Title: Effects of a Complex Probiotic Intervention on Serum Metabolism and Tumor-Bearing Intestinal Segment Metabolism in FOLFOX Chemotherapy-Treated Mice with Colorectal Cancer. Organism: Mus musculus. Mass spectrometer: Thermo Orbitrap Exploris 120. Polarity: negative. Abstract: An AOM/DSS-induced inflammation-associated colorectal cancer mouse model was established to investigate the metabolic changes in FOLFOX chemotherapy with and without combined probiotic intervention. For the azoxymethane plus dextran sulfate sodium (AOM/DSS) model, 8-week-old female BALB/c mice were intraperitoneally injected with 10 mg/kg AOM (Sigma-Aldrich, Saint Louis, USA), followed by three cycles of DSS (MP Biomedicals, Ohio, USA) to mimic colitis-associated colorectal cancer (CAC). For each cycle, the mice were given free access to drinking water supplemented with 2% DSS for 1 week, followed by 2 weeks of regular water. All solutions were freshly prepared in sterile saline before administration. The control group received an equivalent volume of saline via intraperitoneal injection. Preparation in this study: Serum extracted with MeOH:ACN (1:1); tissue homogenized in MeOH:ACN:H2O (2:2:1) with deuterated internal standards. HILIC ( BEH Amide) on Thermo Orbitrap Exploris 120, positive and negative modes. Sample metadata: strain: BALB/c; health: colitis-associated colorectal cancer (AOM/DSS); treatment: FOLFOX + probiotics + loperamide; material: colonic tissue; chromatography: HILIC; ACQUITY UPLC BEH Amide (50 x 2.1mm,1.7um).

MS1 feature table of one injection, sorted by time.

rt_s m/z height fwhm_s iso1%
17 218.996 8.0e5 4 -
17 115.003 7.4e5 3 -
17 99.008 9.8e5 5 -
18 299.025 1.1e6 3 -
18 606.377 9.4e5 5 -
18 279.028 9.2e5 6 -
19 615.531 1.4e6 2 -
19 1086.804 1.3e6 4 -
19 1084.790 1.2e6 3 -
19 786.506 1.0e6 4 -
19 219.105 7.5e5 3 -
20 409.234 1.2e6 5 -
20 203.045 1.1e6 2 -
20 843.550 1.0e6 3 -
20 1038.804 8.4e5 3 -
20 129.055 8.3e5 3 -
20 249.006 7.5e5 7 -
20 381.239 4.5e5 4 -
21 485.273 1.2e6 7 -
21 353.208 1.1e6 6 -
21 401.208 1.1e6 5 -
21 379.224 1.1e6 6 -
21 377.208 1.0e6 5 -
21 365.266 9.1e5 3 -
21 91.022 8.5e5 4 -
21 154.036 6.9e5 4 -
21 335.077 6.2e5 3 -
21 405.226 5.3e5 4 -
21 623.442 3.8e5 3 -
21 629.452 1.1e6 4 60
21 425.208 1.0e6 5 -
21 388.209 9.5e5 4 -
21 281.273 6.5e5 3 -
21 206.081 6.4e5 5 -
21 844.516 5.5e5 3 -
21 401.234 3.3e5 3 -
22 423.219 1.5e6 4 -
22 412.208 1.5e6 5 -
22 653.452 1.4e6 4 52
22 669.426 9.7e5 3 -
22 404.182 7.4e5 4 -
22 263.022 7.0e5 3 -
22 531.257 5.5e5 3 -
22 156.004 5.5e5 11 -
22 343.264 5.1e5 6 -
22 103.035 4.1e5 24 -
22 283.245 3.6e5 3 -
22 441.265 3.5e5 3 -
22 349.203 3.0e5 4 -
23 501.247 1.3e6 7 35
23 428.182 1.1e6 6 -
23 133.991 9.9e5 5 -
23 509.456 9.0e5 3 -
23 533.454 8.6e5 3 -
23 677.452 8.1e5 3 -
23 645.426 8.1e5 3 -
23 459.258 7.9e5 7 -
23 427.177 6.6e5 4 -
23 121.971 6.6e5 6 -
23 137.010 6.3e5 5 -
23 621.426 6.0e5 3 -
23 283.056 5.9e5 5 -
23 317.248 5.8e5 5 -
23 95.952 5.7e5 4 -
23 111.947 5.6e5 46 -
23 743.483 5.6e5 5 -
23 364.210 5.2e5 3 -
23 582.457 3.9e5 3 -
23 297.152 3.5e5 8 -
23 112.954 1.1e6 5 -
23 401.289 1.0e6 5 -
23 494.273 9.9e5 5 -
23 213.185 7.1e5 3 -
23 150.988 6.8e5 5 -
23 176.071 5.2e5 5 -
23 486.273 3.4e5 5 -
23 174.019 2.9e5 8 -
24 86.024 1.2e6 3 -
24 183.014 1.1e6 3 -
24 100.004 9.4e5 11 -
24 206.045 9.0e5 3 -
24 248.079 7.0e5 3 -
24 306.013 6.1e5 4 -
24 474.260 3.1e5 6 -
24 428.275 2.4e5 3 -
25 421.236 1.4e6 3 -
25 317.211 1.4e6 3 -
25 248.055 9.5e5 3 -
25 493.241 8.4e5 3 -
25 525.269 6.3e5 3 -
25 325.273 5.4e5 3 -
25 789.504 5.1e5 7 -
25 783.516 3.9e5 5 -
25 135.045 3.9e5 12 -
25 807.515 3.4e5 9 -
25 269.211 1.6e6 3 -
25 482.201 1.5e6 3 -
25 954.561 1.3e6 2 -
25 366.245 1.2e6 2 -
25 337.055 1.1e6 2 -
25 148.040 1.1e6 12 -
25 533.273 1.1e6 6 53
25 433.271 1.0e6 2 -
25 455.263 9.6e5 6 -
25 453.247 8.3e5 6 -
25 255.099 7.8e5 2 -
25 169.123 7.8e5 3 -
25 487.289 7.5e5 8 -
25 429.248 6.6e5 5 -
25 180.066 6.6e5 3 -
25 253.110 5.9e5 2 -
25 204.029 4.8e5 5 -
25 457.279 4.3e5 6 -
25 179.038 4.2e5 3 -
25 227.164 3.1e5 3 -
26 208.985 1.5e6 5 -
26 85.029 1.1e6 5 -
26 431.209 1.1e6 4 -
26 509.271 1.1e6 3 34
26 364.050 9.8e5 3 -
26 361.198 6.6e5 3 -
26 484.274 6.1e5 11 -
26 484.217 4.5e5 2 -
26 422.325 4.5e5 4 -
26 83.013 4.5e5 4 -
26 394.061 4.5e5 3 -
26 265.055 4.4e5 2 -
26 229.144 3.8e5 5 -
26 445.188 3.4e5 6 -
26 329.017 3.1e5 3 -
27 115.003 1.5e6 6 -
27 447.250 1.4e6 3 -
27 359.221 8.2e5 5 -
27 187.133 7.8e5 3 -
27 269.943 6.9e5 3 -
27 595.238 5.9e5 3 -
27 443.173 5.8e5 5 -
27 210.982 5.4e5 3 -
27 167.107 5.0e5 3 -
27 529.282 3.4e5 3 -
27 116.071 2.2e5 38 -
27 243.195 1.1e6 3 -
27 221.081 9.9e5 3 -
27 758.576 9.0e5 2 -
27 140.986 8.8e5 38 -
27 155.107 7.9e5 4 -
27 217.002 5.8e5 10 -
27 335.221 5.4e5 15 -
27 270.945 4.7e5 3 -
27 237.149 4.5e5 5 -
27 269.961 3.9e5 3 -
27 154.947 3.5e5 7 -
27 271.959 3.4e5 3 -
27 311.221 3.1e5 5 -
27 180.841 2.9e5 5 -
27 178.843 2.8e5 4 -
27 215.128 2.7e5 3 -
27 119.016 2.2e5 8 -
28 297.133 1.4e6 4 -
28 106.041 1.3e6 23 -
28 340.077 1.2e6 2 -
28 173.118 1.0e6 4 -
28 265.180 9.6e5 5 -
28 435.287 6.9e5 5 -
28 202.050 4.8e5 3 -
28 173.019 4.7e5 2 -
28 357.154 4.5e5 4 -
28 172.957 4.5e5 5 -
28 606.202 2.9e5 5 -
28 792.577 2.1e5 7 -
28 159.064 1.9e5 5 -
28 101.980 1.6e5 3 -
29 101.060 8.5e5 4 -
29 409.271 4.5e5 4 -
29 365.130 4.4e5 3 -
29 141.091 4.3e5 5 -
29 313.237 3.0e5 9 -
29 179.092 2.4e5 3 -
29 946.562 3.5e5 7 -
29 199.133 3.5e5 9 -
29 273.980 2.2e5 5 -
29 137.027 1.9e5 3 -
30 257.027 1.5e6 4 -
30 644.936 9.2e5 3 -
30 840.955 8.6e5 3 -
30 673.282 6.6e5 5 27
30 395.045 6.5e5 5 -
30 239.016 5.9e5 4 -
30 613.261 5.6e5 3 -
30 214.995 5.3e5 5 -
30 856.928 5.2e5 3 -
30 501.947 5.1e5 5 -
30 251.999 5.1e5 5 -
30 639.277 4.1e5 3 -
30 937.525 3.9e5 6 -
30 270.927 3.9e5 3 -
30 824.980 3.8e5 3 -
30 226.959 3.7e5 4 -
30 599.281 2.6e5 3 -
30 216.944 2.6e5 5 -
30 181.011 2.5e5 7 -
30 438.951 2.5e5 4 -
30 422.977 2.3e5 4 -
30 949.582 2.3e5 5 -
30 363.018 1.8e5 5 -
30 955.518 1.7e5 5 -
30 286.934 1.7e5 5 -
30 406.114 1.6e5 5 -
30 168.954 1.5e5 3 -
30 979.519 1.4e5 5 -
30 157.011 1.4e5 3 -
30 120.020 1.3e5 9 -
31 210.985 1.2e6 4 -
31 666.287 1.0e6 5 39
31 135.029 1.0e6 6 -
31 591.008 8.5e5 3 -
31 273.001 8.3e5 4 -
31 309.986 5.9e5 5 -
31 818.972 5.4e5 3 -
31 217.970 4.3e5 5 -
31 151.006 3.8e5 4 -
31 254.990 3.5e5 4 -
31 198.933 3.4e5 5 -
31 159.965 3.3e5 5 -
31 194.990 2.5e5 3 -
31 341.017 2.4e5 3 -
31 913.525 2.0e5 5 -
31 515.193 1.9e5 5 -
31 1160.575 1.7e5 3 -
31 385.001 1.6e5 4 -
31 204.033 1.5e5 3 -
31 296.007 1.3e6 3 -
31 541.226 4.2e5 5 -
31 423.235 4.0e5 4 -
31 271.006 4.0e5 5 -
31 498.972 2.2e5 4 -
31 196.985 2.0e5 6 -
31 426.211 1.9e5 5 -
31 279.028 1.8e5 9 -
31 143.034 1.7e5 5 -
31 496.272 1.6e5 5 -
31 563.209 1.4e5 5 -
31 239.076 1.3e5 5 -
32 175.024 1.4e6 3 -
32 150.988 1.2e6 3 -
32 201.996 8.2e5 5 -
32 229.019 6.1e5 3 -
32 201.025 5.9e5 12 -
32 143.991 5.6e5 9 -
32 348.071 5.1e5 3 -
32 411.066 3.9e5 3 -
32 408.092 3.4e5 3 -
32 327.082 3.3e5 3 -
32 168.102 3.0e5 5 -
32 127.076 2.7e5 5 -
32 531.297 1.9e5 6 -
32 120.979 1.6e5 7 -
32 956.545 1.5e5 4 -
32 511.165 1.4e5 4 -
33 207.050 7.7e5 5 -
33 231.063 6.0e5 3 -
33 185.118 4.9e5 7 -
33 270.040 4.9e5 3 -
33 179.055 3.4e5 6 -
33 114.056 2.7e5 6 -
33 947.566 1.9e5 5 -
33 315.253 1.7e5 3 -
33 381.030 6.2e5 4 -
33 948.578 4.2e5 6 -
33 257.077 4.2e5 3 -
33 89.027 3.8e5 6 -
33 142.025 3.3e5 11 -
33 380.044 2.0e5 5 -
33 952.514 2.0e5 4 -
33 664.272 1.6e5 4 -
34 79.957 1.2e6 46 -
34 226.995 9.2e5 4 -
34 193.022 8.0e5 3 -
34 302.062 7.0e5 3 -
34 124.971 5.9e5 40 -
34 209.031 4.3e5 6 -
34 285.035 4.2e5 3 -
34 72.017 3.2e5 7 -
34 228.992 2.9e5 3 -
34 378.235 1.5e5 5 -
35 442.243 1.4e6 3 20
35 998.593 1.2e6 4 53
35 944.608 1.0e6 3 69
35 904.614 8.1e5 3 -
35 187.133 7.0e5 6 -
35 962.539 5.9e5 7 -
35 1022.593 4.5e5 3 -
35 132.074 4.1e5 17 -
35 416.228 4.1e5 3 -
35 982.598 4.0e5 4 48
35 964.553 3.8e5 10 -
35 130.058 2.9e5 11 -
35 939.538 2.4e5 6 -
35 827.552 2.3e5 3 -
35 166.025 1.4e5 3 -
35 145.086 1.2e6 5 -
35 918.592 1.1e6 3 66
35 147.011 8.4e5 12 -
35 916.577 5.9e5 4 46
35 82.945 4.8e5 3 -
35 996.576 3.9e5 6 67
35 187.097 3.8e5 7 -
35 167.071 2.5e5 4 -
35 169.086 1.9e5 9 -
35 260.033 1.7e5 9 -
35 381.263 1.5e5 5 -
35 190.017 1.5e5 5 -
36 301.103 1.3e6 3 -
36 871.575 1.3e6 4 57
36 890.588 1.2e6 3 47
36 80.279 1.1e6 2 -
36 304.077 1.1e6 3 -
36 850.594 8.4e5 5 57
36 848.579 6.4e5 4 44
36 896.637 5.9e5 3 46
36 479.276 5.5e5 17 -
36 888.573 5.0e5 3 57
36 151.039 4.3e5 5 -
36 341.083 3.5e5 4 -
36 201.112 2.4e5 6 -
36 796.523 2.4e5 4 -
36 994.562 2.3e5 6 -
36 811.518 2.1e5 5 -
37 450.357 1.5e6 3 33
37 83.170 1.4e6 4 -
37 165.055 1.2e6 5 -
37 85.837 1.1e6 4 -
37 760.526 1.1e6 4 44
37 988.599 1.0e6 2 49
37 826.594 1.0e6 5 53
37 180.015 9.6e5 5 -
37 952.551 9.0e5 4 -
37 798.540 8.5e5 4 53
37 990.614 8.3e5 3 -
37 964.604 7.4e5 3 95
37 963.569 7.2e5 5 -
37 954.566 6.5e5 4 -
37 83.281 6.4e5 4 -
37 96.512 6.1e5 3 -
37 970.561 6.0e5 11 58
37 145.050 5.9e5 5 -
37 132.048 5.6e5 5 -
37 85.948 5.5e5 3 -
37 142.060 5.5e5 4 -
37 869.566 5.2e5 3 -
37 86.061 4.3e5 4 -
37 855.585 3.8e5 5 40
37 854.585 3.8e5 3 -
37 96.624 3.4e5 3 -
37 285.062 3.2e5 7 -
37 867.547 2.9e5 5 -
37 980.583 2.8e5 4 -
37 393.226 2.8e5 14 -
37 810.506 2.5e5 5 -
37 201.149 2.5e5 7 -
37 96.288 2.2e5 3 -
37 86.172 2.2e5 3 -
37 227.128 2.2e5 13 -
37 736.525 1.5e6 5 40
37 939.569 1.4e6 7 -
37 155.020 1.3e6 7 -
37 843.547 1.3e6 5 53
37 83.058 1.1e6 4 -
37 109.040 1.1e6 25 -
37 80.391 1.0e6 5 -
37 928.551 8.8e5 4 -
37 920.524 8.4e5 5 54
37 744.494 8.1e5 5 50
37 1100.746 7.7e5 4 57
37 93.398 7.5e5 5 -
37 922.537 6.5e5 5 47
37 83.394 6.4e5 5 -
37 935.535 5.4e5 4 -
37 936.521 5.3e5 11 -
37 828.609 5.3e5 5 39
37 838.557 5.1e5 4 60
37 915.548 4.6e5 3 -
37 912.523 4.5e5 8 -
37 732.494 4.0e5 4 -
37 734.509 3.8e5 4 -
37 93.509 3.5e5 5 -
37 1124.749 3.3e5 3 -
37 83.505 3.0e5 4 -
37 183.102 2.8e5 4 -
37 1126.763 2.6e5 3 -
37 785.505 2.5e5 6 -
37 809.504 2.5e5 5 -
37 967.592 2.3e5 8 -
37 1008.623 2.3e5 4 -
37 213.112 2.3e5 5 -
37 448.245 1.3e5 6 -
38 786.504 1.5e6 7 57
38 720.494 1.0e6 5 53
38 1098.734 8.3e5 4 71
38 911.535 5.9e5 5 -
